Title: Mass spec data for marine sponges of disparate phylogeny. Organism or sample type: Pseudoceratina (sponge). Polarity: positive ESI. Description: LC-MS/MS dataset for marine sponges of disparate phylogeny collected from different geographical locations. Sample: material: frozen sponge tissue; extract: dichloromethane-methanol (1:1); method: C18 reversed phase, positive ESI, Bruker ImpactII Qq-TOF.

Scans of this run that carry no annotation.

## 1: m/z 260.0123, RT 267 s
**s, >50%** 110.0715
**m, 15-50%** 260.0127
**w, <15%** 82.0526 / 83.0611 / 85.0289 / 93.0450 / 95.0609 / 96.0562 / 97.0637 / 98.0718 / 108.0571 / 109.0638 / 111.0749 / 112.0870 / 127.0978 / 138.0660 / 153.0775 / 216.9672

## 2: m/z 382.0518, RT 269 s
**s, >50%** 110.0714
**m, 15-50%** 382.0511
**w, <15%** 95.0608

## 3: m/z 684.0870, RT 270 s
**s, >50%** 316.0542 / 318.0523
**m, 15-50%** 256.9811 / 258.9788
**w, <15%** 212.9739 / 214.9703 / 216.9679 / 257.9850 / 317.0579 / 319.0557

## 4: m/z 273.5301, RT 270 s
**s, >50%** 95.0606
**m, 15-50%** 82.0529 / 94.0529 / 112.0873 / 114.0665 / 138.0661 / 160.0758
**w, <15%** 68.0501 / 83.0600 / 86.0972 / 96.0638 / 110.0711 / 122.0709 / 134.0724 / 145.0516 / 241.1094 / 262.8706 / 264.8674

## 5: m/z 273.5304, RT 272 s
**s, >50%** 95.0606
**m, 15-50%** 82.0529 / 94.0528 / 110.0711 / 112.0870 / 114.0662 / 138.0658 / 160.0755
**w, <15%** 68.0499 / 86.0970 / 96.0634 / 109.0633 / 122.0716 / 134.0722 / 145.0521 / 241.1090 / 262.8709 / 264.8675

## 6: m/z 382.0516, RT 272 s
**s, >50%** 110.0715
**m, 15-50%** 382.0508
**w, <15%** 95.0612 / 111.0745

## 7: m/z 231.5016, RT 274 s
**s, >50%** 98.0715 / 110.0715 / 127.0977
**m, 15-50%** 147.0679 / 153.0771 / 201.9824 / 202.9816 / 211.9705 / 213.9688 / 226.9938
**w, <15%** 97.0636 / 105.0574 / 132.0443 / 133.0518 / 148.0753 / 198.9749 / 200.9801 / 228.9915

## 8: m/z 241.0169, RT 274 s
**s, >50%** 98.0713 / 110.0714 / 114.0661 / 127.0977 / 211.9810 / 241.0169
**m, 15-50%** 72.0814 / 124.0868 / 130.0650 / 146.0602 / 179.0452 / 182.9689 / 210.9814 / 212.9806 / 227.9843 / 232.0065 / 233.0052 / 234.0048

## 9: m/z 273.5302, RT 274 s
**s, >50%** 95.0606
**m, 15-50%** 82.0528 / 112.0869 / 114.0665 / 138.0663 / 160.0757
**w, <15%** 68.0502 / 81.0449 / 83.0599 / 93.0454 / 94.0532 / 96.0634 / 110.0714 / 134.0719 / 165.0770 / 241.1083 / 252.0011 / 264.8680

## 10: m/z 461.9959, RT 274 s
**s, >50%** 110.0715 / 461.9955
**m, 15-50%** 98.0717 / 459.9971
**w, <15%** 111.0744 / 127.0980 / 307.9108

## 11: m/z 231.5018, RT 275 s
**s, >50%** 98.0715 / 110.0715 / 127.0979
**m, 15-50%** 97.0637 / 147.0679 / 153.0769 / 201.9825 / 211.9709 / 213.9686
**w, <15%** 105.0575 / 132.0445 / 133.0517 / 148.0751 / 198.9750 / 200.9802 / 202.9817 / 226.9939 / 228.9920

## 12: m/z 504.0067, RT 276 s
**s, >50%** 95.0607 / 504.0062
**m, 15-50%** 112.0871 / 138.0663 / 502.0081
**w, <15%** 68.0498 / 82.0529 / 96.0639 / 110.0708 / 139.0688 / 165.0762 / 264.8677 / 391.9424 / 444.9500 / 446.9489 / 448.9486

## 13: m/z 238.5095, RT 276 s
**s, >50%** 98.0716 / 110.0715 / 124.0869 / 127.0977
**m, 15-50%** 141.1136 / 225.9860 / 227.9843
**w, <15%** 96.0562 / 97.0637 / 118.0650 / 146.0602 / 147.0673 / 153.0767 / 179.0453 / 201.9821 / 202.9815 / 211.9728 / 213.9706

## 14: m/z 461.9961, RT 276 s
**s, >50%** 110.0713 / 461.9954
**m, 15-50%** 459.9975
**w, <15%** 98.0715 / 111.0741 / 127.0978 / 137.0816 / 307.9107

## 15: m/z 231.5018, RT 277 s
**s, >50%** 98.0716 / 110.0714 / 127.0979
**m, 15-50%** 147.0677 / 153.0770 / 201.9828 / 211.9709 / 213.9691 / 226.9938
**w, <15%** 97.0636 / 105.0574 / 132.0449 / 133.0525 / 148.0752 / 198.9751 / 200.9801 / 202.9819 / 228.9919

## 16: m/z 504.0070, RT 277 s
**s, >50%** 95.0607 / 504.0063
**m, 15-50%** 112.0872 / 138.0661 / 502.0082
**w, <15%** 82.0533 / 96.0639 / 139.0691 / 165.0764 / 264.8687 / 333.9448 / 335.9424 / 444.9520 / 446.9491 / 448.9448

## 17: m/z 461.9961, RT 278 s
**s, >50%** 110.0713 / 461.9960
**m, 15-50%** 459.9973
**w, <15%** 98.0716 / 111.0739 / 127.0977 / 307.9113

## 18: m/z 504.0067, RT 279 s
**s, >50%** 95.0606 / 504.0058
**m, 15-50%** 112.0871 / 138.0662 / 502.0076
**w, <15%** 82.0531 / 96.0640 / 139.0691 / 165.0769 / 264.8679 / 333.9441 / 335.9424 / 444.9504 / 446.9484 / 448.9460

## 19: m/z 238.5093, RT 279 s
**s, >50%** 98.0715 / 124.0868
**m, 15-50%** 96.0558 / 110.0713 / 127.0978 / 141.1135 / 211.9713 / 213.9685 / 225.9860 / 227.9847
**w, <15%** 105.0575 / 147.0672 / 151.0504 / 167.0923 / 179.0450 / 201.9825 / 226.9929 / 228.9920

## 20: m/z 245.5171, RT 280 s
**s, >50%** 114.0661 / 124.0868
**m, 15-50%** 96.0556 / 130.0647 / 141.1134 / 243.1239
**w, <15%** 98.0717 / 110.0715 / 115.0693 / 118.0655 / 119.0721 / 125.0896 / 146.0602 / 147.0660 / 162.0898 / 225.9853 / 227.9839 / 241.0090

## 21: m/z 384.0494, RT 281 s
**s, >50%** 110.0714
**m, 15-50%** 382.0506 / 384.0486
**w, <15%** 98.0714 / 111.0742

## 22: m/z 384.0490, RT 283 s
**s, >50%** 110.0716
**m, 15-50%** 382.0505 / 384.0485
**w, <15%** 83.0608 / 98.0717 / 111.0741 / 127.0977

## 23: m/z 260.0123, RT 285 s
**s, >50%** 110.0714
**m, 15-50%** 95.0608 / 260.0124
**w, <15%** 68.0503 / 82.0528 / 83.0607 / 93.0451 / 94.0528 / 96.0565 / 97.0638 / 98.0715 / 109.0637 / 111.0743 / 112.0871 / 127.0979 / 138.0662 / 153.0771

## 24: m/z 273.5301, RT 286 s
**s, >50%** 95.0606
**m, 15-50%** 82.0530 / 94.0528 / 112.0871 / 138.0662
**w, <15%** 68.0501 / 81.0453 / 83.0601 / 86.0969 / 93.0449 / 96.0643 / 110.0716 / 165.0771 / 262.8707 / 264.8683 / 266.8663

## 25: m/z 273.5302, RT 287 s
**s, >50%** 95.0607
**m, 15-50%** 82.0530 / 94.0529 / 112.0872 / 138.0662
**w, <15%** 68.0503 / 81.0453 / 83.0599 / 86.0969 / 93.0449 / 96.0642 / 110.0715 / 134.0726 / 165.0771 / 262.8697 / 264.8683 / 266.8659

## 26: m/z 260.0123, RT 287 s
**s, >50%** 110.0714
**m, 15-50%** 260.0127
**w, <15%** 83.0607 / 93.0452 / 95.0608 / 96.0563 / 97.0637 / 98.0715 / 109.0638 / 111.0745 / 112.0871 / 127.0980 / 138.0664 / 153.0772

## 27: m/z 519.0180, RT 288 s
**s, >50%** 110.0717
**m, 15-50%** 517.0201 / 519.0184
**w, <15%** 95.0608 / 98.0714 / 111.0743 / 138.0674 / 516.0250

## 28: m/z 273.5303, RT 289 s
**s, >50%** 95.0609
**m, 15-50%** 82.0533 / 94.0531 / 112.0873 / 138.0665
**w, <15%** 68.0503 / 81.0456 / 83.0603 / 86.0970 / 93.0452 / 96.0643 / 110.0715 / 134.0732 / 165.0773 / 262.8709 / 264.8688 / 266.8667

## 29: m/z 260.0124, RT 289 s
**s, >50%** 110.0715
**m, 15-50%** 260.0126
**w, <15%** 83.0609 / 93.0452 / 95.0608 / 96.0565 / 97.0638 / 98.0717 / 109.0638 / 111.0745 / 112.0872 / 127.0982 / 138.0665 / 153.0773

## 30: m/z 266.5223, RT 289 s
**s, >50%** 95.0608
**m, 15-50%** 82.0531 / 94.0529 / 110.0716 / 112.0871 / 124.0872 / 138.0664
**w, <15%** 68.0505 / 83.0604 / 86.0965 / 93.0451 / 96.0589 / 109.0639 / 122.0718 / 124.0508 / 167.0933 / 262.8701 / 264.8684

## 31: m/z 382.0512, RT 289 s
**s, >50%** 110.0715
**m, 15-50%** 382.0511
**w, <15%** 98.0719 / 111.0746

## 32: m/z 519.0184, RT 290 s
**s, >50%** 110.0717
**m, 15-50%** 517.0201 / 519.0186
**w, <15%** 95.0611 / 98.0719 / 102.0556 / 111.0742 / 127.0981 / 138.0663 / 153.0784 / 439.9189

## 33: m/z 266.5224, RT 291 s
**s, >50%** 95.0608
**m, 15-50%** 82.0531 / 94.0531 / 110.0714 / 112.0872 / 124.0869 / 138.0665
**w, <15%** 68.0503 / 81.0456 / 86.0971 / 93.0449 / 96.0622 / 97.0634 / 109.0634 / 124.0510 / 165.0771 / 167.0928 / 264.8688

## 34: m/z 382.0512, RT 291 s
**s, >50%** 110.0716
**m, 15-50%** 382.0514
**w, <15%** 98.0717 / 111.0744

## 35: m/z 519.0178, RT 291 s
**s, >50%** 110.0717
**m, 15-50%** 517.0206 / 519.0187
**w, <15%** 95.0602 / 98.0718 / 102.0559 / 111.0749 / 127.0981 / 153.0776

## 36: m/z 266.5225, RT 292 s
**s, >50%** 95.0609
**m, 15-50%** 82.0532 / 94.0529 / 110.0715 / 112.0872 / 124.0872 / 138.0665
**w, <15%** 68.0502 / 86.0974 / 93.0454 / 96.0597 / 97.0642 / 109.0639 / 124.0507 / 165.0781 / 167.0928 / 262.8696 / 264.8685

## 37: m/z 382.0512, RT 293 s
**s, >50%** 110.0715
**m, 15-50%** 382.0513
**w, <15%** 98.0717 / 111.0746

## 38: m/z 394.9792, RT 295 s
**s, >50%** 100.0761 / 394.9783
**m, 15-50%** 124.0870 / 392.9812
**w, <15%** 95.0610 / 96.0561 / 110.0716 / 141.1136 / 167.0929 / 184.9598 / 278.8833

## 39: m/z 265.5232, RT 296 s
**s, >50%** 95.0606 / 110.0714 / 124.0869
**m, 15-50%** 96.0563 / 109.0637 / 112.0872 / 124.0507 / 138.0662
**w, <15%** 82.0533 / 94.0526 / 97.0632 / 98.0715 / 111.0765 / 122.0715 / 125.0903 / 127.0982 / 141.1135 / 167.0924

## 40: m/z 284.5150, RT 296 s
**s, >50%** 110.0713 / 282.0345
**m, 15-50%** 95.0606 / 109.0635 / 120.0807 / 122.0713 / 124.0506
**w, <15%** 93.0576 / 96.0561 / 97.0636 / 98.0713 / 111.0747 / 112.0870 / 126.0660 / 127.0976 / 138.0656 / 266.0118 / 267.0111

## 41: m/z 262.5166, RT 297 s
**s, >50%** 110.0714
**m, 15-50%** 124.0868 / 261.0117
**w, <15%** 95.0607 / 96.0559 / 97.0634 / 98.0714 / 109.0635 / 111.0747 / 112.0505 / 124.0507 / 127.0974 / 128.0819 / 138.0656 / 153.0773 / 157.1088 / 211.9716 / 260.0124

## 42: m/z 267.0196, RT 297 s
**s, >50%** 110.0714 / 124.0870 / 267.0200
**m, 15-50%** 95.0607 / 96.0561 / 109.0636 / 124.0504
**w, <15%** 82.0533 / 97.0634 / 98.0714 / 111.0763 / 112.0869 / 122.0713 / 125.0902 / 127.0976 / 138.0663 / 141.1136 / 167.0931

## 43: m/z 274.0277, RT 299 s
**s, >50%** 110.0715 / 274.0280
**m, 15-50%** 95.0607 / 96.0562 / 109.0638
**w, <15%** 82.0531 / 86.0968 / 94.0529 / 97.0637 / 98.0715 / 111.0751 / 112.0872 / 127.0977 / 138.0665 / 153.0770 / 241.1084 / 259.0047 / 264.8686

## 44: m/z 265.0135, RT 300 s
**s, >50%** 110.0713 / 124.0507 / 124.0870
**m, 15-50%** 95.0605 / 96.0560 / 109.0634 / 122.0711
**w, <15%** 80.0494 / 82.0530 / 84.0810 / 97.0633 / 98.0714 / 112.0872 / 128.0819 / 138.0659 / 141.1130 / 153.0775 / 167.0924

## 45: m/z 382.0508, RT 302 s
**s, >50%** 110.0715
**m, 15-50%** 382.0505
**w, <15%** 98.0716 / 111.0743 / 127.0979

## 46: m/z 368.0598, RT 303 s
**s, >50%** 95.0606 / 368.0594
**m, 15-50%** 112.0869 / 138.0663
**w, <15%** 82.0532 / 83.0607 / 96.0636 / 110.0710 / 113.0901 / 121.0649 / 122.0714 / 150.0673 / 165.0777 / 184.9590 / 186.9572 / 199.9661 / 365.9338

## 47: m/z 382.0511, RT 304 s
**s, >50%** 110.0715
**m, 15-50%** 382.0507
**w, <15%** 98.0716 / 111.0744

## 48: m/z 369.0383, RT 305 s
**s, >50%** 95.0607
**m, 15-50%** 112.0871 / 138.0661 / 367.0406 / 369.0372
**w, <15%** 83.0604 / 96.0639 / 110.0710 / 122.0718 / 126.0671 / 184.9595 / 186.9574 / 366.9476

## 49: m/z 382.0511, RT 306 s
**s, >50%** 110.0716
**m, 15-50%** 382.0508
**w, <15%** 98.0717 / 111.0744 / 127.0981

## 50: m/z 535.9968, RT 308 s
**s, >50%** 535.9965
**m, 15-50%** 348.9366 / 533.9984
**w, <15%** 98.0602 / 110.0715 / 126.0659 / 346.9388 / 350.9346 / 364.9302 / 372.9005 / 473.9649 / 474.9757 / 475.9642 / 476.9691 / 477.9629 / 492.9900 / 494.9903 / 517.9891

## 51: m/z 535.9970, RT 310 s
**s, >50%** 533.9980 / 535.9960
**m, 15-50%** 348.9370
**w, <15%** 98.0604 / 109.0400 / 124.0847 / 126.0662 / 346.9404 / 350.9355 / 364.9320 / 372.9010 / 473.9674 / 475.9642 / 477.9638 / 492.9899 / 515.9885 / 517.9853 / 519.9846

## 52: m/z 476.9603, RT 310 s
**s, >50%** 95.0608 / 138.0662 / 476.9587
**m, 15-50%** 112.0870 / 122.0714 / 294.8789 / 474.9613 / 475.3253
**w, <15%** 68.0501 / 82.0529 / 96.0631 / 110.0710 / 139.0692 / 165.0770 / 292.8806 / 296.8766 / 458.9496 / 473.9955

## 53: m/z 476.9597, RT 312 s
**s, >50%** 95.0608 / 138.0662 / 476.9594
**m, 15-50%** 112.0872 / 122.0715 / 294.8783 / 474.9613
**w, <15%** 94.0529 / 96.0644 / 123.0743 / 139.0687 / 139.0977 / 165.0771 / 292.8813 / 296.8758 / 458.9482 / 473.9945 / 475.3258

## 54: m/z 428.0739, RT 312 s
**s, >50%** 122.0714 / 124.0507
**m, 15-50%** 396.0446
**w, <15%** 80.0500 / 110.0717 / 123.0745 / 125.0537 / 140.0819 / 184.9594 / 394.0510 / 395.0532 / 397.0473 / 398.0303 / 428.0746

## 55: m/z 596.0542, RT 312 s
**s, >50%** 594.0544 / 596.0532
**m, 15-50%** 390.9837
**w, <15%** 110.0710 / 122.0716 / 388.9873 / 392.9824 / 533.0432 / 534.0228 / 535.0386 / 536.0247 / 537.0345 / 538.0200

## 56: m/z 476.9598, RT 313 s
**s, >50%** 95.0609 / 138.0661 / 476.9590
**m, 15-50%** 112.0871 / 122.0714 / 294.8787 / 474.9612
**w, <15%** 68.0504 / 83.0610 / 96.0637 / 113.0900 / 139.0693 / 165.0771 / 292.8811 / 296.8772 / 458.9495 / 473.9956 / 475.3256

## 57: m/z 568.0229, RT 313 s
**s, >50%** 126.0663 / 517.9861 / 550.0116 / 568.0225
**m, 15-50%** 109.0398 / 346.9397 / 348.9369 / 409.9539 / 490.9936 / 492.9905 / 515.9880 / 519.9841 / 535.9959 / 548.0148 / 551.0118 / 552.0098 / 566.0236
**w, <15%** 518.9885

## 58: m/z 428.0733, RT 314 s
**s, >50%** 122.0714 / 124.0506
**m, 15-50%** 396.0369 / 398.0284
**w, <15%** 80.0504 / 110.0715 / 112.0510 / 123.0744 / 125.0536 / 165.0764 / 184.9594 / 186.9571 / 394.0507 / 395.0529 / 397.0401 / 426.0764 / 428.0728

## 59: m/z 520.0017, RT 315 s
**s, >50%** 111.0556 / 520.0012
**m, 15-50%** 518.0035
**w, <15%** 110.0711 / 112.0585 / 168.0693 / 409.9530

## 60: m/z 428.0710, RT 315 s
**s, >50%** 122.0713 / 124.0507
**m, 15-50%** 398.0284
**w, <15%** 80.0498 / 110.0717 / 112.0513 / 123.0745 / 125.0538 / 165.0762 / 184.9591 / 394.0506 / 395.0533 / 396.0392 / 397.0396 / 426.0769 / 428.0749

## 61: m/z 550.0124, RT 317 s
**s, >50%** 550.0116
**m, 15-50%** 548.0143
**w, <15%** 109.0400 / 110.0720 / 126.0666 / 136.0872 / 346.9398 / 348.9374 / 388.9872 / 474.9804 / 520.9867 / 535.0000

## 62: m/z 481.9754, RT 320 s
**s, >50%** 95.0608 / 138.0661 / 478.9575 / 481.9743
**m, 15-50%** 112.0871 / 296.8770 / 479.9711
**w, <15%** 96.0642 / 98.0239 / 110.0718 / 113.0900 / 116.0707 / 139.0692 / 165.0771 / 280.8820 / 460.9475

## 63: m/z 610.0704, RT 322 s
**s, >50%** 610.0690
**m, 15-50%** 390.9834 / 608.0698
**w, <15%** 110.0708 / 229.9988 / 388.9862 / 391.9858 / 392.9821 / 533.0370 / 535.0371 / 537.0359 / 607.9593

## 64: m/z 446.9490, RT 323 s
**s, >50%** 95.0607 / 446.9479
**m, 15-50%** 112.0870 / 138.0660 / 444.9502
**w, <15%** 82.0530 / 96.0633 / 110.0713 / 125.0828 / 140.0812 / 165.0770 / 172.9708 / 186.9577 / 262.8695 / 264.8682 / 266.8656 / 412.0566 / 414.0593

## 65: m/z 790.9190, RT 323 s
**s, >50%** 395.9621
**m, 15-50%** 393.9640 / 397.9603
**w, <15%** 290.8837 / 292.8811 / 294.8785 / 296.8760 / 318.8784 / 334.8909 / 336.8888 / 338.8867 / 394.9672 / 396.9656 / 398.9635 / 788.9185 / 790.9163

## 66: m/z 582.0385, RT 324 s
**s, >50%** 517.9847 / 550.0112
**m, 15-50%** 109.0398 / 126.0662 / 515.9868 / 519.9841 / 548.0130 / 551.0126 / 552.0092 / 580.0391 / 582.0374
**w, <15%** 124.0506 / 152.0456 / 348.9375 / 518.9883 / 549.0153 / 553.0135 / 579.0461

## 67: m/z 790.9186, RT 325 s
**s, >50%** 395.9626
**m, 15-50%** 393.9646 / 397.9608
**w, <15%** 255.9732 / 290.8842 / 292.8810 / 294.8788 / 296.8771 / 318.8788 / 334.8915 / 336.8893 / 338.8880 / 394.9680 / 396.9663 / 398.9643 / 788.9197 / 790.9175

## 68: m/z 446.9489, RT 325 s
**s, >50%** 95.0607 / 446.9482
**m, 15-50%** 112.0872 / 138.0660 / 444.9496
**w, <15%** 68.0503 / 82.0528 / 83.0606 / 96.0640 / 140.0817 / 165.0770 / 172.9709 / 174.9692 / 262.8698 / 264.8680 / 266.8661 / 412.0606 / 414.0596

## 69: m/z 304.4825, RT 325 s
**s, >50%** 134.0601 / 149.0833 / 228.0017 / 229.9993
**m, 15-50%** 199.9647
**w, <15%** 110.0713 / 135.0640 / 148.0754 / 150.0871 / 178.0858 / 197.9671 / 212.9904 / 214.9890 / 229.0047 / 231.0032 / 271.1189 / 278.8828 / 295.9695

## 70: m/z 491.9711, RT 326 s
**s, >50%** 110.0713
**m, 15-50%** 491.9698
**w, <15%** 97.0638 / 98.0715 / 109.0638 / 111.0740 / 122.0711 / 127.0980 / 153.0771 / 475.9560 / 489.9720

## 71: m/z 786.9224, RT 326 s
**s, >50%** 393.9644 / 395.9623
**m, 15-50%** 397.9606
**w, <15%** 255.9726 / 288.8860 / 292.8807 / 294.8785 / 316.8808 / 318.8776 / 334.8909 / 336.8894 / 394.9679 / 396.9661 / 786.9213

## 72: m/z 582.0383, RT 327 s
**s, >50%** 517.9855 / 550.0115
**m, 15-50%** 109.0399 / 126.0663 / 515.9874 / 519.9835 / 548.0130 / 551.0141 / 552.0096 / 580.0386 / 582.0377
**w, <15%** 124.0508 / 152.0452 / 346.9381 / 348.9374 / 518.9885 / 549.0175 / 553.0120

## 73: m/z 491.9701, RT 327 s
**s, >50%** 110.0714
**m, 15-50%** 489.9720 / 491.9699
**w, <15%** 83.0605 / 97.0640 / 98.0717 / 109.0637 / 111.0744 / 122.0713 / 127.0980 / 153.0772 / 294.8780

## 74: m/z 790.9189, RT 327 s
**s, >50%** 395.9625
**m, 15-50%** 393.9647 / 397.9607
**w, <15%** 257.9700 / 290.8835 / 292.8817 / 294.8784 / 296.8766 / 318.8782 / 334.8909 / 336.8889 / 338.8872 / 394.9676 / 396.9661 / 398.9641 / 788.9193 / 790.9175
